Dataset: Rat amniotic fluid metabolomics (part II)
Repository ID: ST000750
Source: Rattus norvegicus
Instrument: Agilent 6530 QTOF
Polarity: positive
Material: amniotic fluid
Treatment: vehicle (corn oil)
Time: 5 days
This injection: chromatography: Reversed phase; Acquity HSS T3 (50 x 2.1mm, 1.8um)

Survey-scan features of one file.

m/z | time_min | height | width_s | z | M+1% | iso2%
132.979 | 0.69 | 1.2e4 | 3 | - | - | -
292.190 | 0.69 | 7.1e3 | 3 | - | - | -
450.005 | 0.69 | 3.6e3 | 3 | - | - | -
345.169 | 0.69 | 3.1e3 | 3 | - | - | -
374.035 | 0.69 | 2.1e3 | 4 | - | - | -
376.053 | 0.70 | 8.9e3 | 3 | - | - | -
280.130 | 0.70 | 4.9e3 | 3 | - | - | -
455.997 | 0.70 | 2.7e3 | 3 | - | - | -
398.032 | 0.70 | 2.2e3 | 5 | - | - | -
258.972 | 0.71 | 1.3e4 | 2 | - | - | -
472.984 | 0.71 | 1.3e4 | 3 | - | - | -
310.107 | 0.71 | 9.2e3 | 3 | - | - | -
316.933 | 0.71 | 6.5e3 | 4 | - | - | -
129.011 | 0.71 | 5.4e3 | 4 | - | - | -
494.966 | 0.71 | 4.3e3 | 3 | - | - | -
466.975 | 0.71 | 3.0e3 | 2 | - | - | -
147.021 | 0.71 | 3.0e3 | 3 | - | - | -
274.949 | 0.71 | 2.6e3 | 3 | - | - | -
405.038 | 0.71 | 2.4e3 | 3 | - | - | -
428.019 | 0.71 | 2.2e3 | 2 | - | - | -
142.042 | 0.71 | 2.2e3 | 7 | - | - | -
131.081 | 0.71 | 2.2e3 | 2 | - | - | -
665.012 | 0.72 | 9.9e3 | 3 | 1 | 21 | -
230.982 | 0.72 | 8.6e3 | 3 | - | - | -
686.995 | 0.72 | 6.6e3 | 3 | - | - | -
155.037 | 0.72 | 4.6e3 | 4 | - | - | -
643.031 | 0.72 | 4.4e3 | 2 | - | - | -
708.977 | 0.72 | 4.2e3 | 2 | - | - | -
922.999 | 0.72 | 4.2e3 | 3 | - | - | -
901.005 | 0.72 | 3.7e3 | 2 | - | - | -
439.038 | 0.72 | 3.4e3 | 3 | - | - | -
258.102 | 0.72 | 2.2e3 | 5 | - | - | -
159.052 | 0.73 | 2.8e3 | 5 | - | - | -
169.087 | 0.74 | 8.3e3 | 8 | - | - | -
204.058 | 0.74 | 4.5e3 | 5 | - | - | -
74.056 | 0.74 | 4.8e3 | 5 | - | - | -
306.000 | 0.74 | 3.8e3 | 3 | - | - | -
408.031 | 0.74 | 2.7e3 | 7 | - | - | -
125.983 | 0.75 | 7.3e3 | 5 | - | - | -
191.050 | 0.75 | 3.4e3 | 4 | - | - | -
262.035 | 0.75 | 2.8e3 | 5 | - | - | -
141.955 | 0.76 | 2.9e3 | 4 | - | - | -
213.119 | 0.76 | 2.1e3 | 6 | - | - | -
76.994 | 0.77 | 4.0e3 | 4 | - | - | -
166.072 | 0.77 | 3.2e3 | 4 | - | - | -
187.055 | 0.78 | 9.7e3 | 5 | - | - | -
148.980 | 0.78 | 5.3e3 | 4 | - | - | -
229.118 | 0.78 | 5.1e3 | 5 | - | - | -
84.077 | 0.78 | 2.7e3 | 4 | - | - | -
261.003 | 0.78 | 2.2e3 | 3 | - | - | -
168.028 | 0.79 | 5.3e3 | 2 | - | - | -
176.120 | 0.79 | 4.9e3 | 8 | - | - | -
267.059 | 0.79 | 4.7e3 | 4 | - | - | -
241.026 | 0.79 | 3.3e3 | 9 | - | - | -
191.037 | 0.79 | 3.1e3 | 5 | - | - | -
251.980 | 0.79 | 2.8e3 | 4 | - | - | -
74.059 | 0.79 | 4.0e3 | 6 | - | - | -
151.168 | 0.79 | 3.7e3 | 6 | - | - | -
160.130 | 0.80 | 7.3e3 | 4 | - | - | -
205.034 | 0.80 | 5.2e3 | 2 | - | - | -
247.040 | 0.80 | 4.1e3 | 9 | - | - | -
219.090 | 0.80 | 3.0e3 | 4 | - | - | -
164.921 | 0.80 | 3.0e3 | 7 | - | - | -
128.984 | 0.80 | 2.3e3 | 3 | - | - | -
110.011 | 0.81 | 5.6e3 | 5 | - | - | -
374.103 | 0.81 | 4.1e3 | 5 | - | - | -
113.036 | 0.81 | 3.6e3 | 3 | - | - | -
177.034 | 0.81 | 2.5e3 | 3 | - | - | -
137.047 | 0.82 | 9.3e3 | 6 | - | - | -
352.120 | 0.82 | 4.4e3 | 3 | - | - | -
170.026 | 0.82 | 4.1e3 | 3 | - | - | -
190.080 | 0.82 | 2.9e3 | 3 | - | - | -
63.043 | 0.82 | 2.3e3 | 4 | - | - | -
128.032 | 0.82 | 2.1e3 | 4 | - | - | -
259.090 | 0.83 | 8.6e3 | 8 | - | - | -
471.179 | 0.83 | 7.2e3 | 5 | - | - | -
509.157 | 0.83 | 4.6e3 | 3 | - | - | -
245.087 | 0.83 | 4.1e3 | 3 | - | - | -
303.055 | 0.83 | 3.6e3 | 3 | - | - | -
170.078 | 0.83 | 3.3e3 | 6 | - | - | -
345.049 | 0.83 | 3.1e3 | 3 | - | - | -
282.050 | 0.83 | 2.8e3 | 4 | - | - | -
146.079 | 0.83 | 2.5e3 | 3 | - | - | -
281.073 | 0.83 | 2.4e3 | 4 | - | - | -
245.184 | 0.84 | 1.3e4 | 4 | - | - | -
493.163 | 0.84 | 9.3e3 | 3 | 1 | 27 | -
247.127 | 0.84 | 4.3e3 | 3 | - | - | -
142.937 | 0.84 | 4.2e3 | 7 | - | - | -
325.039 | 0.84 | 3.8e3 | 2 | - | - | -
280.128 | 0.84 | 2.3e3 | 3 | - | - | -
173.087 | 0.84 | 5.4e3 | 3 | - | - | -
219.095 | 0.85 | 6.5e3 | 5 | - | - | -
155.041 | 0.86 | 1.2e4 | 5 | - | - | -
162.050 | 0.86 | 9.1e3 | 10 | - | - | -
246.067 | 0.86 | 2.7e3 | 5 | - | - | -
390.190 | 0.86 | 2.1e3 | 3 | - | - | -
214.012 | 0.87 | 1.3e4 | 5 | - | - | -
235.996 | 0.87 | 4.0e3 | 6 | - | - | -
57.056 | 0.87 | 3.6e3 | 5 | - | - | -
217.066 | 0.88 | 6.3e3 | 8 | - | - | -
115.049 | 0.88 | 4.3e3 | 8 | - | - | -
344.059 | 0.89 | 8.8e3 | 5 | - | - | -
146.026 | 0.89 | 8.4e3 | 10 | - | - | -
248.062 | 0.89 | 7.2e3 | 8 | - | - | -
205.064 | 0.89 | 6.1e3 | 3 | - | - | -
211.103 | 0.89 | 5.0e3 | 3 | - | - | -
439.156 | 0.89 | 3.2e3 | 3 | - | - | -
268.058 | 0.89 | 2.2e3 | 9 | - | - | -
267.059 | 0.89 | 1.2e4 | 8 | - | - | -
322.076 | 0.89 | 7.2e3 | 5 | - | - | -
503.150 | 0.90 | 5.3e3 | 5 | 1 | 31 | -
74.022 | 0.90 | 5.2e3 | 4 | - | - | -
245.078 | 0.90 | 3.8e3 | 5 | - | - | -
214.137 | 0.90 | 3.2e3 | 5 | - | - | -
348.069 | 0.91 | 1.2e4 | 4 | 1 | 18 | -
475.153 | 0.91 | 1.1e4 | 5 | 1 | 28 | -
269.072 | 0.91 | 3.5e3 | 4 | - | - | -
367.156 | 0.91 | 3.4e3 | 9 | - | - | -
227.081 | 0.91 | 3.2e3 | 3 | - | - | -
370.057 | 0.91 | 2.8e3 | 4 | - | - | -
345.175 | 0.91 | 2.4e3 | 3 | - | - | -
216.204 | 0.92 | 3.0e3 | 6 | - | - | -
405.171 | 0.92 | 2.1e3 | 3 | - | - | -
168.063 | 0.93 | 9.4e3 | 10 | - | - | -
485.195 | 0.93 | 2.7e3 | 4 | - | - | -
315.225 | 0.94 | 7.1e3 | 3 | 1 | 20 | 18
337.207 | 0.94 | 6.8e3 | 3 | - | - | -
288.116 | 0.94 | 5.0e3 | 6 | - | - | -
327.078 | 0.94 | 5.6e3 | 4 | - | - | -
266.050 | 0.94 | 5.3e3 | 4 | - | - | -
288.119 | 0.94 | 5.2e3 | 8 | - | - | -
386.120 | 0.94 | 4.8e3 | 9 | - | - | -
128.984 | 0.94 | 3.6e3 | 7 | - | - | -
310.071 | 0.94 | 2.7e3 | 3 | - | - | -
305.096 | 0.95 | 1.0e4 | 4 | - | - | -
486.170 | 0.95 | 5.6e3 | 5 | - | - | -
273.104 | 0.95 | 4.9e3 | 5 | - | - | -
188.100 | 0.95 | 2.8e3 | 6 | - | - | -
278.036 | 0.95 | 2.8e3 | 7 | - | - | -
206.049 | 0.95 | 2.7e3 | 4 | - | - | -
518.129 | 0.95 | 2.4e3 | 4 | 1 | 33 | -
148.049 | 0.96 | 6.4e3 | 2 | - | - | -
273.107 | 0.96 | 5.2e3 | 5 | - | - | -
233.989 | 0.96 | 5.1e3 | 6 | - | - | -
247.137 | 0.96 | 4.9e3 | 2 | - | - | -
87.025 | 0.96 | 3.3e3 | 5 | - | - | -
550.151 | 0.96 | 3.2e3 | 5 | - | - | -
198.035 | 0.96 | 3.1e3 | 4 | - | - | -
142.937 | 0.96 | 2.4e3 | 4 | - | - | -
582.176 | 0.96 | 2.2e3 | 7 | - | - | -
246.178 | 0.96 | 2.2e3 | 4 | - | - | -
110.010 | 0.97 | 6.8e3 | 7 | - | - | -
343.162 | 0.97 | 6.1e3 | 4 | - | - | -
220.034 | 0.97 | 5.0e3 | 4 | - | - | -
61.009 | 0.97 | 3.4e3 | 6 | - | - | -
213.124 | 0.97 | 3.3e3 | 4 | - | - | -
195.065 | 0.97 | 2.2e3 | 5 | - | - | -
299.107 | 0.98 | 4.1e3 | 5 | 1 | 22 | -
167.058 | 0.98 | 3.5e3 | 6 | - | - | -
302.119 | 0.98 | 3.2e3 | 5 | - | - | -
365.141 | 0.98 | 2.1e3 | 4 | - | - | -
174.992 | 0.99 | 1.3e4 | 8 | - | - | -
343.158 | 0.99 | 7.7e3 | 5 | - | - | -
219.018 | 0.99 | 7.1e3 | 8 | - | - | -
263.123 | 0.99 | 2.7e3 | 6 | - | - | -
170.083 | 0.99 | 2.3e3 | 12 | - | - | -
114.053 | 0.99 | 9.7e3 | 4 | - | - | -
282.118 | 0.99 | 9.2e3 | 4 | - | - | -
262.125 | 0.99 | 7.8e3 | 6 | - | - | -
170.013 | 0.99 | 7.7e3 | 7 | - | - | -
155.044 | 0.99 | 2.6e3 | 6 | - | - | -
593.126 | 0.99 | 2.3e3 | 5 | 1 | 33 | -
236.995 | 1.00 | 7.6e3 | 5 | - | - | -
58.064 | 1.00 | 3.8e3 | 4 | - | - | -
604.084 | 1.00 | 2.9e3 | 4 | 1 | 22 | -
116.101 | 1.01 | 8.8e3 | 5 | - | - | -
120.064 | 1.01 | 5.3e3 | 18 | - | - | -
230.986 | 1.01 | 4.0e3 | 5 | - | - | -
219.092 | 1.01 | 3.4e3 | 6 | - | - | -
412.053 | 1.01 | 2.9e3 | 4 | 1 | 29 | -
176.026 | 1.01 | 2.6e3 | 5 | - | - | -
312.112 | 1.01 | 2.5e3 | 6 | - | - | -
272.008 | 1.01 | 2.4e3 | 4 | - | - | -
210.058 | 1.01 | 2.4e3 | 4 | - | - | -
258.107 | 1.02 | 1.1e4 | 9 | - | - | -
249.051 | 1.02 | 1.0e4 | 5 | - | - | -
161.007 | 1.02 | 2.4e3 | 5 | - | - | -
312.107 | 1.02 | 2.3e3 | 5 | - | - | -
136.505 | 1.03 | 4.4e3 | 4 | - | - | -
139.001 | 1.03 | 3.5e3 | 6 | - | - | -
113.503 | 1.03 | 2.1e3 | 6 | - | - | -
128.983 | 1.05 | 2.4e3 | 11 | - | - | -
145.034 | 1.05 | 2.3e3 | 7 | - | - | -
190.141 | 1.06 | 8.6e3 | 6 | - | - | -
338.054 | 1.06 | 3.0e3 | 5 | - | - | -
198.004 | 1.06 | 2.7e3 | 3 | - | - | -
101.021 | 1.06 | 2.4e3 | 4 | - | - | -
275.001 | 1.06 | 2.3e3 | 4 | - | - | -
172.129 | 1.07 | 6.3e3 | 7 | - | - | -
156.983 | 1.07 | 4.3e3 | 3 | - | - | -
295.065 | 1.07 | 3.4e3 | 4 | - | - | -
247.013 | 1.07 | 3.1e3 | 4 | - | - | -
90.501 | 1.07 | 2.8e3 | 4 | - | - | -
144.100 | 1.08 | 3.3e3 | 11 | - | - | -
346.124 | 1.08 | 2.2e3 | 7 | - | - | -
143.030 | 1.09 | 2.8e3 | 8 | - | - | -
192.156 | 1.09 | 2.7e3 | 15 | - | - | -
226.059 | 1.09 | 3.1e3 | 8 | - | - | -
86.059 | 1.10 | 3.9e3 | 11 | - | - | -
141.956 | 1.12 | 8.9e3 | 22 | - | - | -
331.131 | 1.12 | 6.9e3 | 10 | 1 | 17 | -
205.063 | 1.12 | 3.8e3 | 6 | - | - | -
173.041 | 1.12 | 2.5e3 | 7 | - | - | -
226.054 | 1.12 | 2.5e3 | 9 | - | - | -
182.982 | 1.12 | 2.3e3 | 9 | - | - | -
174.035 | 1.12 | 2.1e3 | 4 | - | - | -
145.039 | 1.13 | 2.8e3 | 9 | - | - | -
188.053 | 1.13 | 2.5e3 | 11 | - | - | -
186.109 | 1.14 | 3.3e3 | 5 | - | - | -
128.071 | 1.14 | 2.5e3 | 7 | - | - | -
84.043 | 1.17 | 9.1e3 | 5 | - | - | -
214.005 | 1.17 | 3.5e3 | 5 | - | - | -
111.530 | 1.17 | 2.4e3 | 5 | - | - | -
91.017 | 1.18 | 6.7e3 | 5 | - | - | -
259.096 | 1.18 | 2.4e3 | 5 | - | - | -
191.023 | 1.19 | 5.0e3 | 9 | - | - | -
312.109 | 1.19 | 2.5e3 | 8 | - | - | -
132.070 | 1.22 | 1.4e4 | 4 | - | - | -
90.053 | 1.22 | 6.0e3 | 4 | - | - | -
169.056 | 1.22 | 4.1e3 | 5 | - | - | -
168.012 | 1.22 | 3.3e3 | 6 | - | - | -
192.062 | 1.22 | 3.2e3 | 4 | - | - | -
317.995 | 1.22 | 2.4e3 | 12 | - | - | -
114.054 | 1.23 | 5.6e3 | 4 | - | - | -
148.094 | 1.23 | 4.3e3 | 7 | - | - | -
225.087 | 1.23 | 2.6e3 | 4 | - | - | -
153.038 | 1.24 | 1.0e4 | 9 | - | - | -
84.958 | 1.24 | 9.7e3 | 20 | - | - | -
229.151 | 1.24 | 5.2e3 | 21 | - | - | -
148.097 | 1.24 | 4.0e3 | 12 | - | - | -
162.109 | 1.24 | 3.5e3 | 3 | - | - | -
176.117 | 1.24 | 3.0e3 | 11 | - | - | -
160.104 | 1.24 | 7.6e3 | 2 | - | - | -
202.115 | 1.24 | 6.8e3 | 9 | - | - | -
172.974 | 1.25 | 3.4e3 | 23 | - | - | -
533.194 | 1.26 | 3.6e3 | 5 | - | - | -
138.063 | 1.26 | 2.8e3 | 10 | - | - | -
266.030 | 1.27 | 6.3e3 | 3 | - | - | -
189.004 | 1.27 | 3.9e3 | 7 | - | - | -
499.067 | 1.28 | 7.6e3 | 8 | 1 | 26 | 14
220.033 | 1.28 | 7.5e3 | 5 | - | - | -
189.133 | 1.28 | 4.3e3 | 19 | - | - | -
401.100 | 1.28 | 4.2e3 | 5 | - | - | -
169.053 | 1.28 | 3.0e3 | 2 | - | - | -
459.145 | 1.28 | 2.5e3 | 5 | - | - | -
221.087 | 1.28 | 2.2e3 | 7 | - | - | -
324.067 | 1.28 | 2.1e3 | 4 | - | - | -
582.173 | 1.29 | 1.3e4 | 4 | 1 | 31 | 11
385.134 | 1.29 | 4.0e3 | 5 | 1 | 27 | -
185.081 | 1.29 | 3.5e3 | 4 | - | - | -
95.045 | 1.29 | 2.6e3 | 5 | - | - | -
260.190 | 1.29 | 2.6e3 | 8 | - | - | -
645.167 | 1.29 | 2.3e3 | 6 | 1 | 34 | -
186.106 | 1.30 | 3.7e3 | 5 | - | - | -
170.087 | 1.30 | 3.3e3 | 5 | - | - | -
280.077 | 1.30 | 3.0e3 | 3 | - | - | -
338.051 | 1.30 | 2.3e3 | 4 | - | - | -
499.210 | 1.32 | 2.5e3 | 7 | - | - | -
70.069 | 1.32 | 2.1e3 | 12 | - | - | -
229.153 | 1.33 | 4.3e3 | 9 | - | - | -
245.078 | 1.33 | 3.4e3 | 4 | - | - | -
113.034 | 1.34 | 7.7e3 | 4 | - | - | -
162.528 | 1.34 | 2.6e3 | 4 | - | - | -
189.134 | 1.34 | 2.2e3 | 19 | - | - | -
267.057 | 1.34 | 9.3e3 | 8 | - | - | -
213.121 | 1.34 | 6.3e3 | 15 | - | - | -
202.117 | 1.34 | 2.7e3 | 4 | - | - | -
176.118 | 1.35 | 2.4e3 | 3 | - | - | -
215.138 | 1.35 | 2.3e3 | 7 | - | - | -
221.092 | 1.35 | 2.3e3 | 3 | - | - | -
267.143 | 1.36 | 3.6e3 | 6 | - | - | -
322.078 | 1.37 | 4.5e3 | 6 | - | - | -
189.008 | 1.37 | 3.8e3 | 7 | - | - | -
247.050 | 1.37 | 3.4e3 | 4 | - | - | -
344.059 | 1.37 | 2.6e3 | 6 | - | - | -
228.085 | 1.38 | 6.5e3 | 7 | - | - | -
453.173 | 1.38 | 4.5e3 | 6 | - | - | -
405.186 | 1.38 | 3.3e3 | 7 | 1 | 28 | -
206.102 | 1.39 | 9.7e3 | 6 | - | - | -
344.134 | 1.39 | 2.9e3 | 7 | 1 | 35 | -
201.567 | 1.39 | 3.7e3 | 4 | - | - | -
241.154 | 1.40 | 8.2e3 | 14 | - | - | -
231.084 | 1.40 | 6.5e3 | 11 | - | - | -
138.053 | 1.40 | 2.6e3 | 6 | - | - | -
160.098 | 1.40 | 2.6e3 | 2 | - | - | -
274.096 | 1.41 | 2.9e3 | 4 | - | - | -
288.202 | 1.41 | 2.2e3 | 9 | - | - | -
142.941 | 1.42 | 3.6e3 | 16 | - | - | -
262.091 | 1.42 | 2.4e3 | 8 | - | - | -
288.205 | 1.42 | 2.3e3 | 7 | - | - | -
305.101 | 1.44 | 3.5e3 | 3 | - | - | -
269.089 | 1.44 | 2.9e3 | 17 | - | - | -
147.075 | 1.44 | 7.0e3 | 13 | - | - | -
186.112 | 1.44 | 5.8e3 | 9 | - | - | -
236.113 | 1.44 | 2.7e3 | 6 | - | - | -
259.098 | 1.44 | 2.2e3 | 2 | - | - | -
169.058 | 1.45 | 2.5e3 | 6 | - | - | -
138.049 | 1.45 | 2.2e3 | 4 | - | - | -
329.142 | 1.46 | 2.9e3 | 12 | - | - | -
385.130 | 1.46 | 2.8e3 | 6 | - | - | -
454.220 | 1.47 | 6.2e3 | 12 | - | - | -
166.072 | 1.47 | 4.1e3 | 7 | - | - | -
174.124 | 1.47 | 3.2e3 | 8 | - | - | -
476.200 | 1.47 | 2.6e3 | 10 | - | - | -
434.242 | 1.47 | 2.2e3 | 11 | - | - | -
258.107 | 1.48 | 6.7e3 | 7 | - | - | -
418.250 | 1.48 | 2.9e3 | 11 | - | - | -
421.094 | 1.49 | 4.3e3 | 16 | - | - | -
288.120 | 1.49 | 2.1e3 | 4 | - | - | -
280.092 | 1.49 | 6.3e3 | 10 | - | - | -
216.054 | 1.50 | 8.0e3 | 18 | - | - | -
112.051 | 1.50 | 5.7e3 | 10 | - | - | -
285.178 | 1.50 | 4.7e3 | 13 | - | - | -
263.195 | 1.50 | 2.7e3 | 9 | - | - | -
156.079 | 1.51 | 2.9e3 | 8 | - | - | -
176.115 | 1.52 | 2.4e3 | 13 | - | - | -
366.691 | 1.52 | 2.3e3 | 11 | 2 | 47 | -
447.203 | 1.53 | 4.6e3 | 11 | - | - | -
399.112 | 1.54 | 9.1e3 | 16 | - | - | -
176.066 | 1.54 | 7.3e3 | 16 | - | - | -
549.343 | 1.54 | 3.3e3 | 10 | 1 | 40 | -
347.149 | 1.54 | 4.8e3 | 11 | - | - | -
438.253 | 1.54 | 3.0e3 | 10 | - | - | -
470.191 | 1.54 | 2.7e3 | 11 | - | - | -
469.184 | 1.54 | 2.2e3 | 12 | - | - | -
301.143 | 1.55 | 9.2e3 | 11 | 1 | 17 | -
228.084 | 1.55 | 8.9e3 | 5 | - | - | -
448.209 | 1.55 | 5.4e3 | 11 | 1 | 27 | -
578.297 | 1.55 | 2.7e3 | 10 | 1 | 47 | -
440.230 | 1.55 | 2.3e3 | 4 | - | - | -
206.103 | 1.56 | 7.2e3 | 5 | - | - | -
431.212 | 1.56 | 3.6e3 | 5 | - | - | -
146.081 | 1.58 | 1.3e4 | 7 | - | - | -
249.054 | 1.58 | 4.6e3 | 5 | - | - | -
189.006 | 1.58 | 2.8e3 | 5 | - | - | -
291.070 | 1.59 | 1.3e4 | 14 | 1 | 16 | -
203.053 | 1.59 | 4.3e3 | 17 | - | - | -
405.190 | 1.59 | 3.1e3 | 9 | - | - | -
274.095 | 1.59 | 3.0e3 | 3 | - | - | -
307.046 | 1.59 | 4.3e3 | 15 | - | - | -
247.052 | 1.59 | 2.4e3 | 2 | - | - | -
277.175 | 1.61 | 2.5e3 | 7 | - | - | -
186.112 | 1.62 | 3.0e3 | 4 | - | - | -
183.147 | 1.62 | 2.1e3 | 4 | - | - | -
128.070 | 1.64 | 4.3e3 | 23 | - | - | -
136.042 | 1.64 | 5.1e3 | 7 | - | - | -
105.529 | 1.65 | 9.8e3 | 5 | - | - | -
215.027 | 1.65 | 7.8e3 | 6 | - | - | -
85.017 | 1.65 | 3.2e3 | 6 | - | - | -
150.053 | 1.66 | 7.2e3 | 5 | - | - | -
85.014 | 1.66 | 3.6e3 | 4 | - | - | -
140.070 | 1.66 | 2.9e3 | 10 | - | - | -
144.065 | 1.66 | 2.9e3 | 5 | - | - | -
159.091 | 1.66 | 2.3e3 | 7 | - | - | -
231.001 | 1.66 | 2.1e3 | 6 | - | - | -
126.038 | 1.67 | 7.0e3 | 4 | - | - | -
130.073 | 1.67 | 5.4e3 | 5 | - | - | -
142.961 | 1.67 | 2.6e3 | 3 | - | - | -
154.532 | 1.67 | 2.4e3 | 6 | - | - | -
315.113 | 1.67 | 2.3e3 | 9 | - | - | -
262.166 | 1.70 | 2.5e3 | 7 | - | - | -
72.081 | 1.71 | 1.0e4 | 46 | 1 | 7 | -
174.991 | 1.71 | 3.4e3 | 44 | - | - | -
147.076 | 1.73 | 4.7e3 | 21 | - | - | -
138.051 | 1.74 | 3.1e3 | 19 | - | - | -
169.049 | 1.75 | 1.1e4 | 5 | - | - | -
189.007 | 1.75 | 4.4e3 | 6 | - | - | -
221.092 | 1.75 | 4.0e3 | 9 | - | - | -
130.085 | 1.75 | 3.3e3 | 38 | - | - | -
203.071 | 1.75 | 2.3e3 | 7 | - | - | -
269.102 | 1.76 | 1.2e4 | 5 | 1 | 14 | -
141.102 | 1.76 | 2.8e3 | 5 | - | - | -
142.967 | 1.76 | 2.6e3 | 5 | - | - | -
115.039 | 1.77 | 7.3e3 | 9 | - | - | -
151.059 | 1.77 | 4.0e3 | 13 | - | - | -
100.040 | 1.77 | 2.5e3 | 9 | - | - | -
325.100 | 1.78 | 2.1e3 | 5 | - | - | -
136.042 | 1.79 | 1.0e4 | 6 | - | - | -
173.041 | 1.79 | 5.6e3 | 11 | - | - | -
152.065 | 1.79 | 2.2e3 | 24 | - | - | -
269.091 | 1.80 | 1.0e4 | 3 | - | - | -
443.130 | 1.80 | 5.9e3 | 4 | 1 | 24 | -
295.158 | 1.81 | 4.9e3 | 10 | 1 | 21 | -
86.060 | 1.81 | 3.7e3 | 7 | - | - | -
284.101 | 1.81 | 2.1e3 | 5 | - | - | -
291.070 | 1.82 | 1.2e4 | 5 | 1 | 14 | -
58.066 | 1.83 | 4.8e3 | 5 | - | - | -
145.036 | 1.84 | 5.4e3 | 8 | - | - | -
316.135 | 1.84 | 2.1e3 | 12 | - | - | -
178.122 | 1.84 | 3.3e3 | 39 | - | - | -
